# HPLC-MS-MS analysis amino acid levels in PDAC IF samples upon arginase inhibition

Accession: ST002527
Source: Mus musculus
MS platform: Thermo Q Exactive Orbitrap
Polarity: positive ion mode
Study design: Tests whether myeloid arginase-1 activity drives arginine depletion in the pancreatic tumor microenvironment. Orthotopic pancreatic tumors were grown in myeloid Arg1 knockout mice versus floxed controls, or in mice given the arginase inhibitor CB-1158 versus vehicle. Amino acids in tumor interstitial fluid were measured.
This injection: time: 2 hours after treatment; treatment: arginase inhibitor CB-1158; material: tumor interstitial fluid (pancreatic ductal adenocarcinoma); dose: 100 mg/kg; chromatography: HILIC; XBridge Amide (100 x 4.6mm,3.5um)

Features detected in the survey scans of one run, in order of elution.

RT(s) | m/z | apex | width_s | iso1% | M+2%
722 | 317.1549 | 1.0e5 | 28 | - | -
722 | 123.0905 | 1.0e5 | 29 | - | -
722 | 74.0785 | 7.8e4 | 52 | - | -
722 | 449.2446 | 4.4e4 | 19 | - | -
722 | 272.0912 | 4.1e4 | 28 | - | -
724 | 140.1150 | 7.3e5 | 31 | - | -
724 | 140.0983 | 4.9e5 | 6 | - | -
724 | 185.1180 | 2.6e5 | 10 | - | -
724 | 185.1353 | 2.1e5 | 10 | - | -
724 | 122.1033 | 1.2e5 | 6 | - | -
724 | 122.1444 | 6.2e4 | 37 | - | -
724 | 77.0269 | 5.8e4 | 32 | - | -
724 | 301.1773 | 5.0e4 | 20 | - | -
724 | 193.0346 | 4.9e4 | 26 | - | -
724 | 73.0760 | 4.0e4 | 112 | - | -
724 | 204.2201 | 3.9e4 | 65 | - | -
724 | 278.2116 | 3.8e4 | 17 | - | -
724 | 365.1563 | 3.6e4 | 10 | - | -
725 | 140.1269 | 3.5e5 | 22 | - | -
725 | 147.1056 | 1.8e5 | 14 | - | -
725 | 122.0680 | 1.1e5 | 12 | - | -
725 | 93.0991 | 7.6e4 | 26 | - | -
725 | 77.0708 | 6.8e4 | 37 | - | -
725 | 185.1549 | 6.8e4 | 17 | - | -
725 | 170.0922 | 6.1e4 | 23 | - | -
725 | 317.0576 | 4.9e4 | 29 | - | -
725 | 126.1025 | 4.5e4 | 10 | - | -
725 | 436.2528 | 4.3e4 | 87 | - | -
727 | 286.2128 | 2.3e5 | 22 | - | -
727 | 139.9899 | 6.5e4 | 19 | - | -
727 | 183.1200 | 6.1e4 | 28 | - | -
727 | 140.0780 | 5.4e4 | 9 | - | -
727 | 256.0485 | 4.2e4 | 35 | - | -
727 | 75.0778 | 3.9e4 | 10 | - | -
727 | 130.0807 | 3.5e4 | 15 | - | -
728 | 140.1547 | 1.2e5 | 15 | - | -
728 | 185.2171 | 9.1e4 | 17 | - | -
728 | 130.0902 | 5.2e4 | 16 | - | -
728 | 368.1323 | 4.3e4 | 25 | - | -
728 | 129.1046 | 3.9e4 | 13 | - | -
730 | 260.1964 | 3.8e5 | 20 | 12 | -
730 | 185.1198 | 3.4e5 | 10 | - | -
730 | 197.1004 | 1.8e5 | 32 | - | -
730 | 149.1166 | 1.5e5 | 25 | - | -
730 | 228.2318 | 5.3e4 | 195 | - | -
730 | 206.1054 | 3.4e4 | 13 | - | -
731 | 184.1298 | 6.2e5 | 32 | - | -
731 | 148.1096 | 2.4e5 | 33 | - | -
731 | 91.0834 | 8.2e4 | 30 | - | -
731 | 210.1959 | 7.7e4 | 16 | - | -
731 | 147.1022 | 6.8e4 | 19 | - | -
731 | 147.1326 | 4.9e4 | 19 | - | -
731 | 228.2260 | 4.8e4 | 76 | - | -
731 | 120.0555 | 4.0e4 | 12 | - | -
731 | 155.0577 | 3.6e4 | 30 | - | -
733 | 154.1233 | 8.8e5 | 31 | - | -
733 | 207.1087 | 5.3e5 | 32 | - | -
733 | 223.0827 | 4.6e5 | 31 | - | -
733 | 140.1282 | 1.8e5 | 12 | - | -
733 | 167.1032 | 1.5e5 | 22 | - | -
733 | 136.1000 | 1.4e5 | 30 | - | -
733 | 368.1918 | 9.0e4 | 25 | - | -
733 | 169.0942 | 8.6e4 | 30 | - | -
733 | 190.1563 | 7.9e4 | 25 | - | -
733 | 359.2377 | 7.4e4 | 19 | - | -
733 | 463.2598 | 6.1e4 | 25 | - | -
733 | 358.1828 | 5.0e4 | 28 | - | -
733 | 176.0917 | 4.4e4 | 15 | - | -
733 | 225.0808 | 4.3e4 | 13 | - | -
733 | 131.0834 | 4.0e4 | 40 | - | -
733 | 117.1021 | 3.9e4 | 15 | - | -
733 | 244.0108 | 3.4e4 | 10 | - | -
733 | 200.9963 | 3.4e4 | 83 | - | -
734 | 140.0899 | 2.8e5 | 34 | - | -
734 | 191.0763 | 1.6e5 | 33 | - | -
734 | 122.1016 | 1.5e5 | 28 | - | -
734 | 294.2269 | 7.6e4 | 28 | - | -
734 | 101.1072 | 7.6e4 | 22 | - | -
734 | 158.0923 | 7.1e4 | 22 | - | -
734 | 324.1587 | 6.1e4 | 45 | - | -
734 | 324.2269 | 4.6e4 | 28 | - | -
736 | 189.1503 | 9.1e4 | 15 | - | -
736 | 175.1251 | 9.0e4 | 28 | - | -
736 | 185.0368 | 8.6e4 | 32 | - | -
736 | 185.2153 | 8.1e4 | 13 | - | -
736 | 199.0906 | 7.3e4 | 24 | - | -
736 | 157.1308 | 6.7e4 | 21 | - | -
736 | 122.1032 | 6.3e4 | 31 | - | -
736 | 171.1127 | 3.4e4 | 15 | - | -
737 | 154.1296 | 2.2e5 | 25 | - | -
737 | 213.0744 | 1.8e5 | 29 | - | -
737 | 176.1159 | 1.6e5 | 32 | - | -
737 | 330.1770 | 9.6e4 | 27 | - | -
737 | 175.1124 | 9.1e4 | 15 | - | -
737 | 286.1069 | 8.6e4 | 24 | - | -
737 | 215.0644 | 7.8e4 | 24 | - | -
737 | 185.0975 | 7.1e4 | 21 | - | -
737 | 177.1089 | 4.3e4 | 27 | - | -
737 | 210.2666 | 4.3e4 | 33 | - | -
737 | 175.2009 | 3.4e4 | 18 | - | -
739 | 84.0807 | 6.8e5 | 40 | 7 | -
739 | 207.0503 | 1.8e5 | 36 | - | -
739 | 139.3378 | 1.3e5 | 15 | - | -
739 | 189.1683 | 9.5e4 | 16 | - | -
739 | 130.1054 | 5.8e4 | 37 | - | -
739 | 338.1912 | 4.8e4 | 13 | - | -
739 | 132.0902 | 4.2e4 | 13 | - | -
740 | 90.0944 | 1.9e5 | 39 | - | -
740 | 130.0810 | 7.5e4 | 18 | - | -
740 | 163.1073 | 6.9e4 | 27 | - | -
740 | 253.0947 | 5.7e4 | 34 | - | -
740 | 141.1119 | 5.0e4 | 16 | - | -
740 | 129.0545 | 4.7e4 | 190 | - | -
740 | 229.1029 | 4.5e4 | 10 | - | -
740 | 185.1547 | 3.9e4 | 22 | - | -
740 | 185.0590 | 3.9e4 | 27 | - | -
742 | 147.1226 | 5.1e4 | 22 | - | -
743 | 294.1209 | 4.1e4 | 13 | - | -
745 | 245.0646 | 5.0e4 | 47 | - | -
745 | 99.0915 | 3.5e4 | 10 | - | -
746 | 260.0575 | 4.4e4 | 21 | - | -
746 | 89.0911 | 4.3e4 | 41 | - | -
746 | 185.2181 | 3.7e4 | 21 | - | -
746 | 140.0822 | 3.3e4 | 18 | - | -
747 | 369.2483 | 3.0e5 | 22 | 15 | -
747 | 245.0805 | 1.5e5 | 31 | - | -
747 | 144.1016 | 1.1e5 | 28 | - | -
747 | 137.0706 | 3.9e4 | 28 | - | -
747 | 269.1069 | 3.5e4 | 9 | - | -
749 | 140.1253 | 6.1e4 | 25 | - | -
758 | 175.1124 | 3.4e4 | 9 | - | -
761 | 159.1488 | 8.0e4 | 44 | - | -
763 | 122.9642 | 3.7e4 | 50 | - | -
764 | 140.0504 | 4.7e4 | 14 | - | -
764 | 258.0041 | 3.7e4 | 50 | - | -
766 | 120.0686 | 3.5e4 | 88 | - | -
779 | 175.1438 | 5.1e5 | 23 | 8 | -
779 | 75.0570 | 3.3e5 | 138 | - | -
779 | 325.1597 | 1.5e5 | 23 | 16 | -
779 | 122.0797 | 5.4e4 | 29 | - | -
782 | 142.9478 | 6.1e4 | 118 | - | -
784 | 193.1544 | 1.4e5 | 15 | - | -
784 | 262.0502 | 4.4e4 | 45 | - | -
790 | 119.1178 | 3.9e4 | 26 | - | -
790 | 434.3116 | 3.8e4 | 93 | - | -
791 | 140.1033 | 8.6e4 | 26 | - | -
791 | 298.1866 | 6.2e4 | 27 | - | -
796 | 146.1708 | 4.1e4 | 73 | - | -
799 | 146.1719 | 3.4e4 | 11 | - | -
808 | 153.0899 | 2.3e5 | 123 | - | -
812 | 155.0869 | 7.6e4 | 108 | - | -
816 | 80.9478 | 2.2e5 | 52 | - | -
816 | 117.1134 | 1.7e5 | 124 | - | -
816 | 206.1516 | 1.6e5 | 26 | 24 | -
816 | 82.9448 | 7.8e4 | 12 | - | -
817 | 123.0551 | 6.5e5 | 9 | - | -
819 | 74.0964 | 5.5e5 | 71 | - | -
822 | 146.1588 | 3.8e4 | 77 | - | -
826 | 123.0551 | 6.4e5 | 9 | - | -
832 | 146.1711 | 4.3e4 | 29 | - | -
835 | 123.0551 | 6.4e5 | 11 | - | -
837 | 146.1592 | 3.8e4 | 62 | - | -
840 | 140.1034 | 3.6e4 | 23 | - | -
852 | 123.0552 | 6.5e5 | 20 | - | -
863 | 123.0552 | 6.4e5 | 8 | - | -
866 | 74.0964 | 7.4e5 | 47 | - | -
870 | 146.1589 | 5.3e4 | 17 | - | -
875 | 146.1591 | 7.4e4 | 21 | - | -
875 | 245.2201 | 3.4e4 | 9 | - | -
878 | 210.2667 | 3.6e4 | 18 | - | -
881 | 146.1697 | 4.5e4 | 26 | - | -
884 | 347.3342 | 1.0e5 | 23 | - | -
884 | 372.3463 | 9.0e4 | 23 | - | -
885 | 287.2516 | 4.8e4 | 20 | - | -
890 | 123.0551 | 7.0e5 | 27 | - | -
890 | 286.2484 | 2.6e5 | 86 | - | -
